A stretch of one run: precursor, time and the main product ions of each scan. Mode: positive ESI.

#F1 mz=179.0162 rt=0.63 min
Strong (25-100%):
101.004, 102.929

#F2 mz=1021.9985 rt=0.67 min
Strong (25-100%):
107.966, 498.490, 528.479, 789.101, 883.562, 926.248, 943.992, 945.003, 946.308
Medium (5-25%):
328.960, 429.096, 621.928, 685.770, 690.683, 699.714, 804.635, 826.690, 868.001, 878.618, 881.800, 926.533, 941.117, 944.760, 946.125, 947.104, 951.354

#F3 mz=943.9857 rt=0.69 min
Strong (25-100%):
442.977, 451.483, 460.506, 515.790, 631.104, 689.778, 708.614, 776.798, 784.004, 872.052, 943.991
Medium (5-25%):
328.986, 545.400, 580.885, 609.306, 651.872, 746.224, 768.351

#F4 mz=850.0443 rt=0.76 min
Strong (25-100%):
133.988, 239.177, 248.981, 319.944, 369.921, 426.819, 506.825, 562.913, 569.705, 717.772, 762.118, 763.179, 807.551, 808.006, 808.988
Medium (5-25%):
282.904, 375.778, 462.379, 509.122, 562.950, 579.772, 589.624, 675.977, 677.720, 693.987, 712.300, 811.018, 813.001

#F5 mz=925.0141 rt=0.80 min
Strong (25-100%):
922.010, 923.011
Medium (5-25%):
677.977, 789.990
Weak (0-5%):
321.929, 453.948, 543.965, 545.975, 565.961, 566.978, 678.988, 790.980

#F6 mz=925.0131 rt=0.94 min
Strong (25-100%):
922.008, 923.012
Medium (5-25%):
677.978, 789.990
Weak (0-5%):
321.932, 453.951, 565.974, 566.951, 678.975, 790.985

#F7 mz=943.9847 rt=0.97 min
Strong (25-100%):
187.991, 209.098, 283.960, 507.502, 590.755, 687.647, 829.989, 938.384, 943.988
Medium (5-25%):
263.301, 271.188, 271.834, 432.185, 459.934, 522.689, 628.073, 700.631, 733.038, 941.642

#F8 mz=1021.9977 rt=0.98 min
Strong (25-100%):
943.990
Medium (5-25%):
101.001, 152.945, 300.139, 369.799, 432.769, 517.817, 527.980, 528.493, 529.010, 664.649, 694.360, 739.568, 761.805, 789.129, 790.012, 808.694, 944.983, 945.329, 946.001, 952.871
Weak (0-5%):
694.412, 946.439, 947.159, 1005.947

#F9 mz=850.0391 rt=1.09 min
Strong (25-100%):
441.792, 441.926, 453.956, 543.955, 563.976, 638.048, 682.157, 693.977, 807.992, 809.023
Medium (5-25%):
346.816, 576.026, 584.960, 655.949, 677.010, 809.424, 810.008
Weak (0-5%):
205.770, 299.939

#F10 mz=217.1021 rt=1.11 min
Strong (25-100%):
100.991, 105.966, 134.955, 176.929, 178.085
Medium (5-25%):
191.219

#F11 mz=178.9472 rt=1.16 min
Strong (25-100%):
101.005, 154.953
Medium (5-25%):
116.926, 122.948

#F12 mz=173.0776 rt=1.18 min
Strong (25-100%):
120.939, 138.953, 156.012, 162.939

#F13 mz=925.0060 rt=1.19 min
Strong (25-100%):
922.008, 923.014
Medium (5-25%):
566.946, 677.977, 789.988
Weak (0-5%):
175.988, 229.920, 236.959, 247.933, 299.933, 433.948, 451.958, 453.945, 525.963, 565.960, 790.998

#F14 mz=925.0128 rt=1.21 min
Strong (25-100%):
922.012, 923.011
Medium (5-25%):
299.939, 565.968, 677.990, 789.988
Weak (0-5%):
248.920, 267.998, 319.932, 321.928, 453.947, 454.968, 545.965, 658.970, 923.129

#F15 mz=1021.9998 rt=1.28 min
Strong (25-100%):
149.012, 477.370, 504.520, 520.988, 943.987
Medium (5-25%):
395.475, 504.824, 526.518, 581.120, 649.714, 680.219, 706.739, 708.603, 735.740, 739.600, 768.709, 802.987, 874.533, 887.038, 936.756, 944.203, 944.918, 944.973, 945.037, 945.994
Weak (0-5%):
944.264

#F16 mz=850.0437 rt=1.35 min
Strong (25-100%):
248.918, 808.012
Medium (5-25%):
284.161, 319.930, 372.913, 411.945, 429.937, 431.949, 471.985, 522.688, 523.941, 531.820, 561.990, 563.964, 589.551, 633.697, 658.694, 675.979, 676.964, 677.041, 777.608, 808.236, 808.960, 808.975, 808.998, 811.078
Weak (0-5%):
217.808

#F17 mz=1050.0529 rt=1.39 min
Strong (25-100%):
111.896, 129.056, 488.388, 519.336, 528.456, 563.697, 598.224, 600.797, 602.193, 662.137, 663.700, 671.774, 680.168, 744.833, 759.697, 861.685, 907.601, 922.037, 945.029, 1005.966, 1040.074
Medium (5-25%):
705.660, 723.274, 725.063, 863.609, 985.377

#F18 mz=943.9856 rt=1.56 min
Strong (25-100%):
601.144, 943.992
Medium (5-25%):
507.516, 571.759, 581.859, 590.683, 672.771, 914.324, 926.866
Weak (0-5%):
280.743, 715.819, 804.099

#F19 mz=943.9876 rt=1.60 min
Strong (25-100%):
944.000
Medium (5-25%):
101.003, 179.957, 359.423, 432.980, 482.988, 486.094, 496.843, 524.829, 541.859, 565.333, 587.244, 756.163, 822.626, 824.454, 835.675, 876.819, 882.042, 887.518
Weak (0-5%):
582.478, 598.925, 740.499

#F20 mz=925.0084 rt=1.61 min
Strong (25-100%):
922.010, 923.011
Medium (5-25%):
565.961, 677.980, 789.990, 791.006
Weak (0-5%):
175.994, 341.929, 411.942, 431.952, 678.973

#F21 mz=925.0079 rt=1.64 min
Strong (25-100%):
922.009, 923.010
Medium (5-25%):
250.912, 321.925, 565.969, 677.973, 789.987, 790.988
Weak (0-5%):
451.950, 543.966, 545.961, 566.968, 678.988, 921.899

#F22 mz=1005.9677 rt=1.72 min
Strong (25-100%):
465.813, 509.895, 522.798, 544.011, 674.915, 753.751, 885.936, 943.946, 1005.957
Medium (5-25%):
521.784, 944.002, 944.986

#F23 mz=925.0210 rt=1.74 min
Strong (25-100%):
922.011, 923.018
Medium (5-25%):
545.973, 677.989, 789.996, 791.013
Weak (0-5%):
176.849, 321.930, 342.932, 431.944, 541.026, 543.958, 565.969, 566.961

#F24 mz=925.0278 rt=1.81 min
Strong (25-100%):
922.009, 923.010
Medium (5-25%):
321.926, 677.980, 789.998
Weak (0-5%):
347.984, 545.959, 565.967, 921.800

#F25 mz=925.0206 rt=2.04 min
Strong (25-100%):
922.010, 923.015
Medium (5-25%):
565.959, 677.974, 789.996, 790.981
Weak (0-5%):
185.952, 247.934, 321.933, 453.952, 454.939

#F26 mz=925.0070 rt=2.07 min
Strong (25-100%):
922.009, 923.016
Medium (5-25%):
565.969, 677.971, 789.987
Weak (0-5%):
431.955, 453.946, 657.958, 678.982, 922.750

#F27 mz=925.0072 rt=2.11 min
Strong (25-100%):
922.009
Medium (5-25%):
677.973, 789.990, 923.012
Weak (0-5%):
229.928, 565.962, 790.988

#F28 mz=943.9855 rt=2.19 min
Strong (25-100%):
453.007, 604.770, 627.764, 727.955, 742.808, 823.728, 943.993
Medium (5-25%):
233.775, 366.938, 390.708, 512.284, 546.949, 564.846, 570.803, 631.795, 636.285, 656.113, 656.148, 775.928, 779.669, 789.973, 802.198, 885.504, 929.176
Weak (0-5%):
313.748, 765.904, 913.162

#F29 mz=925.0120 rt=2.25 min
Strong (25-100%):
922.012, 923.012
Medium (5-25%):
545.937, 565.962, 677.980, 789.992, 791.022
Weak (0-5%):
247.935, 288.002, 319.931, 357.893, 433.950, 453.956, 563.973, 657.960, 675.981, 751.535

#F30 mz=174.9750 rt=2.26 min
Strong (25-100%):
128.050, 141.967, 156.956, 156.972, 174.972

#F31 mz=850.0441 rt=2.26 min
Strong (25-100%):
248.912, 310.011, 411.942, 500.986, 582.796, 611.730, 663.882, 675.959, 695.042, 709.027, 807.986
Medium (5-25%):
340.926, 356.919, 412.913, 433.871, 478.807, 518.751, 531.664, 545.962, 565.868, 569.876, 584.955, 616.791, 676.001, 677.938, 696.023, 727.499, 809.028

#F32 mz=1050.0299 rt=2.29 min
Strong (25-100%):
114.105, 126.028, 127.069, 129.055, 359.061, 480.446, 511.726, 531.407, 609.193, 610.294, 922.013, 985.917, 1006.042
Medium (5-25%):
493.680, 577.809, 730.869, 740.646, 825.717, 836.948, 855.801, 931.586, 1023.993

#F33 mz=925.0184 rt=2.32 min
Strong (25-100%):
922.010, 923.008
Medium (5-25%):
677.975, 789.997
Weak (0-5%):
247.933, 256.958, 563.960, 925.017

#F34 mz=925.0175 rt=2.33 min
Strong (25-100%):
922.007, 923.009
Medium (5-25%):
677.975, 789.996
Weak (0-5%):
167.937, 245.936, 247.937, 250.916, 256.969, 321.928, 433.955, 454.924, 545.964, 565.968, 657.967, 658.004, 675.967, 678.974, 921.838

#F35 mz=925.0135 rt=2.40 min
Strong (25-100%):
922.010, 923.015
Medium (5-25%):
453.954, 677.978, 678.044, 678.989, 789.989
Weak (0-5%):
342.922, 411.945, 543.965, 545.958, 565.960, 790.983

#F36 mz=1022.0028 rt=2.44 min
Strong (25-100%):
490.356, 545.925, 621.085, 624.795, 782.646, 855.848, 864.856, 943.954, 943.996, 945.010, 946.015, 992.666
Medium (5-25%):
527.811, 723.253, 723.398, 724.153, 735.773, 950.606

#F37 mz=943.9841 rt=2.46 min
Strong (25-100%):
407.411, 559.721, 902.991, 943.981
Medium (5-25%):
206.785, 307.825, 545.963, 553.696, 578.868, 582.686, 653.739, 661.682, 672.012, 770.013, 884.966, 921.977

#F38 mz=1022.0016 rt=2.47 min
Strong (25-100%):
293.214, 436.662, 803.643, 881.943, 943.988, 944.001, 944.999
Medium (5-25%):
343.396, 399.085, 671.687, 801.438, 922.956, 951.889

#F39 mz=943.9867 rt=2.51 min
Strong (25-100%):
107.966, 424.479, 429.669, 556.176, 943.980
Medium (5-25%):
182.995, 395.479, 422.140, 425.069, 455.948, 518.053, 661.728, 679.099, 753.747, 795.628, 807.840, 822.495, 902.142, 922.031, 925.395, 926.424, 927.297, 938.763
Weak (0-5%):
655.506

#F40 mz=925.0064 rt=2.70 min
Strong (25-100%):
922.008, 923.014
Medium (5-25%):
321.925, 677.982, 789.996
Weak (0-5%):
107.130, 360.776, 453.947, 675.968, 677.575, 678.976, 770.032, 791.000, 922.129

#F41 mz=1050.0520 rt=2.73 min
Strong (25-100%):
129.053, 169.088, 489.743, 611.632, 690.992, 707.433, 757.735, 797.610, 866.419, 922.000, 954.702, 1006.964
Medium (5-25%):
657.964, 673.752, 789.995, 861.721, 868.661, 943.995, 1013.936

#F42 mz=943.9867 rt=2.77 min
Strong (25-100%):
216.054, 467.916, 654.803, 680.739, 760.570, 943.989
Medium (5-25%):
147.045, 251.736, 446.810, 471.492, 724.801, 794.684

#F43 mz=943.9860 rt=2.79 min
Strong (25-100%):
553.840, 580.813, 648.740, 662.874, 788.843, 922.016, 943.982
Medium (5-25%):
480.502, 570.431, 615.911, 623.924, 681.679, 752.178, 792.436, 823.950
Weak (0-5%):
537.745

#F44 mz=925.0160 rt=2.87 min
Strong (25-100%):
922.011, 923.010
Medium (5-25%):
453.952, 454.935, 543.962, 565.966, 677.970, 789.995
Weak (0-5%):
229.931, 247.927, 321.936, 341.943, 342.929, 350.976, 394.000, 433.951, 657.961

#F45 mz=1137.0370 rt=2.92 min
Strong (25-100%):
216.061, 897.813, 998.029
Medium (5-25%):
214.090, 217.067, 570.808, 627.719, 650.684, 785.862, 795.796, 853.689, 880.672, 894.923, 912.591, 932.686, 943.953, 944.026

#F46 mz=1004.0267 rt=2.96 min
Strong (25-100%):
473.452, 518.905, 729.180, 943.985
Medium (5-25%):
504.758, 629.726, 640.404, 910.999, 919.712, 921.977, 940.215, 944.149, 945.018
Weak (0-5%):
831.522

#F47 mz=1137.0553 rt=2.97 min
Strong (25-100%):
216.066, 217.062, 551.282, 669.595, 740.863, 852.701, 886.986, 896.728, 913.662, 944.021, 1050.660
Medium (5-25%):
413.257, 458.911, 475.750, 516.361, 622.743, 773.884, 817.742, 1101.689

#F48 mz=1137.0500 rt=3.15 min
Strong (25-100%):
216.064
Medium (5-25%):
107.968, 184.192, 214.066, 217.067, 234.070, 498.912, 512.275, 663.741, 754.106, 768.677, 777.048, 794.875, 868.582, 916.780, 943.985, 950.292, 980.687
Weak (0-5%):
1071.920

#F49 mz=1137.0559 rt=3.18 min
Strong (25-100%):
216.064, 217.066
Medium (5-25%):
116.007, 123.901, 141.181, 289.897, 321.163, 565.140, 567.986, 586.819, 643.484, 732.112, 812.666, 827.571, 882.758, 917.612, 935.313, 943.987, 977.741

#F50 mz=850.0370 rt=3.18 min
Strong (25-100%):
95.010, 173.981, 387.826, 454.762, 504.865, 596.322, 807.994
Medium (5-25%):
269.996, 285.017, 288.925, 299.932, 339.006, 431.941, 504.744, 522.848, 557.782, 561.789, 594.734, 615.714, 632.940, 655.944, 656.846, 675.973, 747.736, 787.686, 805.002, 806.544, 808.960

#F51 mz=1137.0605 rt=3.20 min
Strong (25-100%):
216.062
Medium (5-25%):
215.747, 217.061, 218.065, 233.957, 358.993, 447.188, 652.757, 735.595, 826.770, 845.184, 890.658, 898.367, 923.028, 943.974, 944.041, 945.696, 946.027, 959.567, 1004.546, 1005.928, 1113.956
Weak (0-5%):
188.034, 726.747, 1060.657, 1120.010

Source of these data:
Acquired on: maXis
Study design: Spectral library of NIH Natural Product Library compounds, each acquired as a single pure compound at 10 µM in methanol by LC-MS/MS. There is no biological comparison; the runs serve as reference spectra.
Preparation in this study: Compounds diluted from 10 mM DMSO stock to 10 µM in methanol; Kinetex C18 column, 7 min water-acetonitrile gradient with 0.1% formic acid; maXis qTOF, positive ESI, data-dependent MS/MS.
Run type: standard
Method: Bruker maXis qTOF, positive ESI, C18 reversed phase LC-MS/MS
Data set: NIH Natural Products Library
